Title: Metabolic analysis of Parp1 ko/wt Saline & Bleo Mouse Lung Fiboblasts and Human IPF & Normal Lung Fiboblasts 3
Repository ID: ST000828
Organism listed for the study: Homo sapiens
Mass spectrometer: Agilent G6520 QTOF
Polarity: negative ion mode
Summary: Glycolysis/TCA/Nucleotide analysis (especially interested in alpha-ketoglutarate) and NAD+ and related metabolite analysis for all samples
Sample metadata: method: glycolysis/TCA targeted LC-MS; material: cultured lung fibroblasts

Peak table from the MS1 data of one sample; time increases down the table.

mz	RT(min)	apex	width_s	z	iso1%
183.004	7.54	7.3e2	44	-	-
422.996	7.54	5.0e2	13	-	-
177.039	7.56	7.3e2	34	-	-
92.928	7.56	5.9e2	57	-	-
169.087	7.56	5.2e2	17	-	-
209.070	7.57	7.8e2	10	-	-
276.929	7.57	5.4e2	22	-	-
469.365	7.59	8.7e2	15	-	-
312.909	7.59	7.6e2	49	-	-
174.992	7.61	8.1e2	20	-	-
332.912	7.61	6.4e2	26	-	-
293.175	7.61	5.8e2	31	-	-
1034.988	7.61	5.7e2	113	-	-
882.993	7.61	5.4e2	54	-	-
866.004	7.61	5.3e2	44	-	-
176.987	7.62	1.1e3	77	-	-
882.013	7.62	1.1e3	10	-	-
1176.237	7.62	1.1e3	7	-	-
1046.006	7.62	1.0e3	71	-	-
503.964	7.62	9.8e2	6	-	-
201.039	7.62	9.0e2	5	-	-
469.943	7.62	8.6e2	18	-	-
909.994	7.62	7.2e2	7	-	-
181.004	7.62	7.2e2	15	-	-
962.994	7.62	6.7e2	22	-	-
387.014	7.62	6.4e2	19	-	-
868.000	7.62	6.0e2	27	-	-
867.003	7.62	5.8e2	25	-	-
152.936	7.62	5.8e2	19	-	-
345.011	7.62	5.7e2	5	-	-
709.943	7.62	4.7e2	21	-	-
1064.090	7.62	4.7e2	8	-	-
235.181	7.64	9.4e2	43	-	-
299.002	7.64	7.8e2	24	-	-
271.081	7.64	6.8e2	15	-	-
223.020	7.66	8.5e2	20	-	-
136.933	7.66	5.0e2	17	-	-
271.086	7.67	7.2e2	13	-	-
982.289	7.67	6.5e2	11	-	-
286.911	7.67	5.9e2	40	-	-
136.890	7.67	5.1e2	10	-	-
232.924	7.70	1.0e3	23	-	-
171.102	7.72	1.1e3	64	-	-
417.069	7.72	7.4e2	8	-	-
985.004	7.72	5.6e2	29	-	-
262.060	7.74	8.2e2	10	-	-
345.085	7.74	6.6e2	23	-	-
137.025	7.74	6.4e2	18	-	-
150.935	7.75	6.4e2	65	-	-
151.052	7.77	8.1e2	7	-	-
305.247	7.77	7.8e2	21	-	-
1043.042	7.77	7.4e2	27	-	-
1005.008	7.77	6.6e2	109	-	-
449.097	7.77	6.5e2	18	-	-
209.066	7.77	6.5e2	11	-	-
249.976	7.77	5.2e2	6	-	-
1092.140	7.77	5.0e2	15	-	-
227.127	7.79	1.1e3	39	-	-
248.046	7.79	8.2e2	7	-	-
135.036	7.79	7.3e2	15	-	-
250.041	7.79	6.9e2	14	-	-
138.020	7.79	6.3e2	47	-	-
1010.017	7.79	5.7e2	17	-	-
332.915	7.80	5.8e2	16	-	-
388.822	7.80	5.5e2	18	-	-
593.970	7.82	5.4e2	7	-	-
386.821	7.82	5.2e2	9	-	-
130.993	7.82	5.0e2	6	-	-
152.930	7.84	5.0e2	9	-	-
232.924	7.85	8.6e2	9	-	-
209.070	7.85	7.5e2	10	-	-
61.989	7.87	7.7e2	11	-	-
142.019	7.87	5.5e2	39	-	-
354.855	7.87	5.1e2	7	-	-
187.100	7.89	6.0e2	25	-	-
253.215	7.90	9.1e2	10	-	-
136.892	7.92	5.1e2	17	-	-
281.248	7.94	1.2e3	45	-	-
199.170	7.94	7.1e2	56	-	-
249.973	7.94	5.9e2	8	-	-
209.065	7.94	5.7e2	6	-	-
332.914	7.95	5.3e2	19	-	-
130.089	7.97	7.2e2	39	-	-
174.990	7.97	6.8e2	13	-	-
194.905	7.99	7.8e2	54	-	-
441.331	8.00	9.0e2	15	-	-
357.930	8.00	8.7e2	38	-	-
223.023	8.00	8.1e2	10	-	-
280.976	8.00	6.6e2	16	-	-
1010.023	8.00	5.4e2	22	-	-
201.034	8.00	5.3e2	17	-	-
185.155	8.00	5.2e2	9	-	-
325.015	8.00	4.7e2	6	-	-
984.991	8.02	4.9e2	17	-	-
387.017	8.04	6.6e2	25	-	-
136.932	8.04	5.7e2	11	-	-
181.000	8.04	4.9e2	13	-	-
115.040	8.05	4.8e2	17	-	-
249.976	8.07	5.6e2	16	-	-
279.231	8.07	5.1e2	11	-	-
897.014	8.09	1.0e3	20	-	-
417.073	8.09	7.6e2	43	-	-
968.994	8.09	6.9e2	17	-	-
347.011	8.09	6.3e2	18	-	-
603.962	8.09	6.3e2	17	-	-
136.889	8.09	6.2e2	19	-	-
271.086	8.10	7.0e2	29	-	-
293.172	8.10	5.6e2	10	-	-
1080.005	8.10	5.2e2	27	-	-
223.020	8.12	8.4e2	17	-	-
299.000	8.12	8.2e2	28	-	-
757.976	8.12	5.9e2	26	-	-
262.065	8.12	5.0e2	7	-	-
709.941	8.14	5.2e2	22	-	-
248.041	8.15	1.0e3	23	-	-
272.187	8.15	7.3e2	8	-	-
250.036	8.15	5.5e2	23	-	-
345.086	8.15	4.9e2	8	-	-
994.028	8.17	8.1e2	33	-	-
858.974	8.17	5.7e2	45	-	-
286.910	8.17	5.4e2	19	-	-
427.315	8.17	4.9e2	9	-	-
330.915	8.19	1.0e3	11	-	-
909.050	8.19	4.9e2	11	-	-
435.082	8.20	1.0e3	94	-	-
269.241	8.20	5.8e2	7	-	-
211.063	8.20	5.1e2	20	-	-
340.995	8.22	6.3e2	10	-	-
1008.008	8.24	1.0e3	69	-	-
209.065	8.24	6.7e2	15	-	-
136.892	8.24	5.7e2	11	-	-
152.936	8.24	4.8e2	45	-	-
286.103	8.25	5.7e2	6	-	-
999.010	8.27	6.2e2	10	-	-
1036.071	8.27	5.9e2	26	-	-
249.972	8.27	5.2e2	11	-	-
262.059	8.28	6.2e2	23	-	-
136.935	8.30	7.7e2	15	-	-
131.069	8.30	5.8e2	9	-	-
796.022	8.30	5.6e2	20	-	-
234.004	8.30	5.2e2	14	-	-
263.052	8.32	1.1e3	23	-	-
130.090	8.32	5.0e2	8	-	-
390.821	8.32	4.8e2	9	-	-
253.215	8.33	8.5e2	21	-	-
305.015	8.33	7.6e2	7	-	-
381.090	8.33	5.8e2	14	-	-
232.925	8.35	9.5e2	29	-	-
174.990	8.35	7.5e2	32	-	-
271.157	8.35	5.6e2	23	-	-
113.024	8.35	4.9e2	11	-	-
1080.009	8.37	6.6e2	33	-	-
293.175	8.38	5.1e2	6	-	-
316.063	8.38	4.7e2	7	-	-
330.918	8.40	9.2e2	39	-	-
129.055	8.42	7.8e2	14	-	-
469.942	8.42	7.1e2	5	-	-
381.083	8.42	6.7e2	14	-	-
258.169	8.43	6.6e2	8	-	-
969.001	8.43	5.6e2	34	-	-
347.007	8.45	7.1e2	19	-	-
185.153	8.45	6.0e2	38	-	-
250.041	8.45	5.8e2	9	-	-
187.093	8.45	5.1e2	8	-	-
413.296	8.45	5.1e2	14	-	-
150.932	8.45	4.8e2	4	-	-
340.995	8.47	6.4e2	12	-	-
134.046	8.47	5.5e2	26	-	-
235.180	8.50	9.7e2	44	-	-
279.154	8.50	7.8e2	12	-	-
181.001	8.50	6.5e2	10	-	-
183.004	8.52	6.5e2	23	-	-
325.017	8.52	5.1e2	28	-	-
209.069	8.53	1.0e3	37	-	-
299.001	8.53	9.5e2	10	-	-
116.074	8.53	6.8e2	13	-	-
209.064	8.55	8.7e2	12	-	-
345.085	8.55	5.6e2	22	-	-
136.890	8.58	6.6e2	20	-	-
1036.063	8.58	5.4e2	21	-	-
386.817	8.58	5.3e2	12	-	-
197.806	8.60	4.8e2	15	-	-
269.247	8.62	9.9e2	15	-	-
223.017	8.62	6.3e2	9	-	-
481.960	8.62	5.8e2	21	-	-
262.064	8.62	5.8e2	17	-	-
989.016	8.63	4.7e2	13	-	-
138.018	8.65	8.1e2	9	-	-
469.945	8.65	5.0e2	15	-	-
253.214	8.67	8.8e2	9	-	-
177.041	8.67	7.2e2	22	-	-
92.926	8.67	5.8e2	16	-	-
429.257	8.68	8.2e2	15	-	-
130.087	8.68	7.4e2	20	-	-
796.017	8.68	5.6e2	8	-	-
332.915	8.70	5.6e2	29	-	-
603.957	8.72	7.7e2	41	-	-
884.001	8.72	6.6e2	33	-	-
250.036	8.72	5.8e2	18	-	-
116.074	8.72	5.3e2	7	-	-
345.091	8.72	5.1e2	19	-	-
271.157	8.72	4.9e2	4	-	-
757.977	8.73	6.7e2	40	-	-
347.011	8.73	6.7e2	18	-	-
130.992	8.73	6.1e2	77	-	-
828.994	8.73	5.9e2	23	-	-
897.018	8.75	6.8e2	40	-	-
999.015	8.75	6.0e2	30	-	-
347.006	8.75	5.0e2	7	-	-
345.084	8.75	4.8e2	8	-	-
265.146	8.77	5.3e2	25	-	-
1010.016	8.77	4.9e2	19	-	-
271.084	8.80	7.0e2	31	-	-
201.037	8.80	5.4e2	9	-	-
187.097	8.82	5.5e2	12	-	-
232.923	8.83	1.1e3	27	-	-
305.021	8.83	1.0e3	28	-	-
257.925	8.83	5.5e2	9	-	-
211.065	8.85	5.3e2	18	-	-
152.036	8.85	5.0e2	7	-	-
796.025	8.85	5.0e2	9	-	-
199.169	8.87	8.4e2	20	-	-
286.912	8.87	7.7e2	25	-	-
1040.329	8.87	5.9e2	9	-	-
92.927	8.87	5.0e2	20	-	-
417.072	8.88	5.6e2	29	-	-
305.016	8.90	7.2e2	7	-	-
269.244	8.90	6.2e2	12	-	-
387.015	8.90	6.1e2	12	-	-
984.981	8.90	5.7e2	13	-	-
264.139	8.93	7.4e2	9	-	-
593.977	8.93	5.8e2	34	-	-
250.039	8.95	5.3e2	18	-	-
293.178	8.96	5.6e2	15	-	-
174.991	8.98	8.1e2	18	-	-
223.021	8.98	7.5e2	40	-	-
183.005	9.00	6.0e2	16	-	-
129.091	9.01	1.0e3	38	-	-
263.054	9.01	8.7e2	17	-	-
230.987	9.01	4.9e2	7	-	-
187.096	9.03	6.6e2	21	-	-
340.998	9.03	6.3e2	14	-	-
1176.233	9.05	6.7e2	64	-	-
194.906	9.05	6.5e2	33	-	-
185.152	9.05	5.9e2	16	-	-
332.912	9.05	5.1e2	21	-	-
262.065	9.05	4.8e2	14	-	-
232.926	9.06	1.2e3	6	-	-
728.996	9.06	1.1e3	68	-	-
274.053	9.06	7.9e2	13	-	-
263.048	9.08	8.3e2	8	-	-
176.985	9.10	9.4e2	8	-	-
134.046	9.10	5.4e2	5	-	-
199.166	9.10	4.8e2	7	-	-
155.000	9.10	4.7e2	10	-	-
330.918	9.11	1.1e3	73	-	-
281.247	9.11	1.1e3	125	-	-
249.974	9.11	7.4e2	35	-	-
276.050	9.11	4.8e2	18	-	-
279.233	9.13	5.3e2	21	-	-
325.012	9.13	5.0e2	15	-	-
435.079	9.15	9.8e2	9	-	-
796.019	9.15	7.1e2	47	-	-
1043.038	9.15	6.8e2	18	-	-
884.005	9.15	6.0e2	43	-	-
124.006	9.16	9.4e2	13	-	-
142.018	9.16	8.1e2	9	-	-
345.087	9.16	6.4e2	18	-	-
174.954	9.16	5.4e2	15	-	-
357.932	9.16	5.2e2	18	-	-
999.018	9.16	5.0e2	20	-	-
709.941	9.18	6.4e2	34	-	-
271.086	9.18	6.0e2	22	-	-
116.072	9.18	5.6e2	22	-	-
241.215	9.20	1.2e3	24	-	-
780.026	9.20	1.1e3	152	-	-
152.935	9.20	5.0e2	19	-	-
209.069	9.21	8.5e2	21	-	-
1043.029	9.21	5.8e2	18	-	-
269.247	9.23	6.0e2	22	-	-
969.006	9.23	4.8e2	14	-	-
423.091	9.25	4.7e2	16	-	-
235.179	9.26	8.5e2	47	-	-
263.052	9.30	9.7e2	8	-	-
176.988	9.30	8.2e2	5	-	-
417.072	9.30	6.3e2	82	-	-
305.020	9.30	6.2e2	7	-	-
134.045	9.30	4.8e2	11	-	-
299.002	9.31	1.1e3	49	-	-
208.071	9.31	1.1e3	71	-	-
274.052	9.35	9.1e2	13	-	-
124.006	9.35	8.6e2	9	-	-
347.010	9.35	5.9e2	20	-	-
909.049	9.35	4.8e2	33	-	-
263.055	9.36	9.9e2	7	-	-
116.073	9.36	4.8e2	8	-	-
92.927	9.38	5.7e2	56	-	-
603.955	9.38	5.6e2	13	-	-
197.809	9.38	4.8e2	37	-	-
199.167	9.40	7.6e2	20	-	-
242.176	9.41	9.4e2	31	-	-
780.031	9.41	8.1e2	13	-	-
305.022	9.41	7.2e2	14	-	-
435.085	9.43	8.5e2	49	-	-
142.019	9.43	6.2e2	17	-	-
435.080	9.45	7.3e2	6	-	-
158.081	9.45	5.1e2	13	-	-
116.069	9.45	4.9e2	8	-	-
253.216	9.46	9.6e2	56	-	-
345.090	9.46	8.4e2	11	-	-
357.932	9.46	4.9e2	34	-	-
259.918	9.46	4.8e2	5	-	-
173.957	9.46	4.7e2	39	-	-
223.023	9.48	7.3e2	7	-	-
286.910	9.48	7.2e2	41	-	-
177.040	9.48	6.7e2	26	-	-
262.058	9.48	6.3e2	24	-	-
999.027	9.48	4.7e2	15	-	-
271.157	9.49	5.6e2	36	-	-
209.065	9.51	6.6e2	14	-	-
325.019	9.53	6.7e2	15	-	-
332.916	9.53	6.1e2	47	-	-
274.051	9.54	1.0e3	126	-	-
312.907	9.54	7.5e2	72	-	-
329.088	9.54	4.7e2	14	-	-
263.051	9.56	7.4e2	14	-	-
380.986	9.56	4.8e2	5	-	-
263.053	9.58	8.5e2	27	-	-
269.247	9.58	6.2e2	6	-	-
115.039	9.59	6.1e2	8	-	-
262.063	9.59	5.4e2	11	-	-
897.016	9.61	5.9e2	24	-	-
152.002	9.61	5.9e2	12	-	-
250.039	9.61	5.8e2	27	-	-
249.974	9.63	5.3e2	16	-	-
134.043	9.63	5.1e2	10	-	-
603.963	9.63	5.0e2	9	-	-
982.307	9.64	7.6e2	8	-	-
136.934	9.64	5.1e2	8	-	-
1007.997	9.66	7.9e2	11	-	-
174.987	9.66	6.4e2	18	-	-
269.244	9.66	5.3e2	5	-	-
1046.016	9.68	5.2e2	10	-	-
305.021	9.69	7.9e2	18	-	-
235.181	9.69	7.3e2	28	-	-
245.040	9.71	1.1e3	6	-	-
1046.007	9.71	5.6e2	51	-	-
828.984	9.73	5.6e2	16	-	-
248.043	9.76	9.0e2	7	-	-
138.017	9.76	7.5e2	7	-	-
187.095	9.76	5.4e2	17	-	-
293.177	9.76	4.8e2	17	-	-
286.909	9.78	1.1e3	16	-	-
177.038	9.78	7.8e2	27	-	-
161.008	9.78	7.4e2	8	-	-
194.905	9.78	7.1e2	21	-	-
249.975	9.78	5.5e2	5	-	-
183.004	9.78	5.2e2	23	-	-
994.026	9.78	4.7e2	20	-	-
1008.008	9.79	7.6e2	45	-	-
115.039	9.79	4.8e2	17	-	-
994.015	9.81	6.0e2	24	-	-
1036.070	9.81	4.8e2	11	-	-
257.922	9.81	4.8e2	14	-	-
274.049	9.83	9.9e2	10	-	-
152.936	9.83	5.1e2	11	-	-
209.066	9.86	6.3e2	7	-	-
138.019	9.88	5.4e2	14	-	-
269.244	9.89	6.3e2	9	-	-
339.021	9.89	5.1e2	7	-	-
209.934	9.89	5.0e2	31	-	-
345.086	9.91	7.5e2	43	-	-
136.892	9.93	5.7e2	65	-	-
230.985	9.93	5.0e2	11	-	-
982.283	9.94	8.3e2	9	-	-
185.153	9.94	6.0e2	4	-	-
603.957	9.94	4.9e2	73	-	-
288.908	9.96	5.9e2	36	-	-
199.165	9.96	5.6e2	9	-	-
262.059	9.98	5.6e2	21	-	-
171.101	9.99	9.8e2	122	-	-
209.066	9.99	6.1e2	26	-	-
223.020	9.99	6.1e2	15	-	-
293.175	9.99	5.1e2	9	-	-
298.999	10.01	7.8e2	6	-	-
200.128	10.01	5.0e2	8	-	-
989.009	10.01	4.7e2	19	-	-
347.010	10.03	6.0e2	12	-	-
941.005	10.03	5.0e2	15	-	-
176.986	10.06	9.6e2	52	-	-
253.215	10.07	7.0e2	18	-	-
1176.232	10.09	7.8e2	61	-	-
693.965	10.09	7.2e2	25	-	-
357.932	10.09	5.0e2	12	-	-
263.055	10.11	9.7e2	19	-	-
693.975	10.11	5.6e2	8	-	-
249.974	10.11	5.5e2	16	-	-
316.059	10.11	5.0e2	15	-	-
299.003	10.12	1.1e3	35	-	-
387.020	10.12	5.4e2	9	-	-
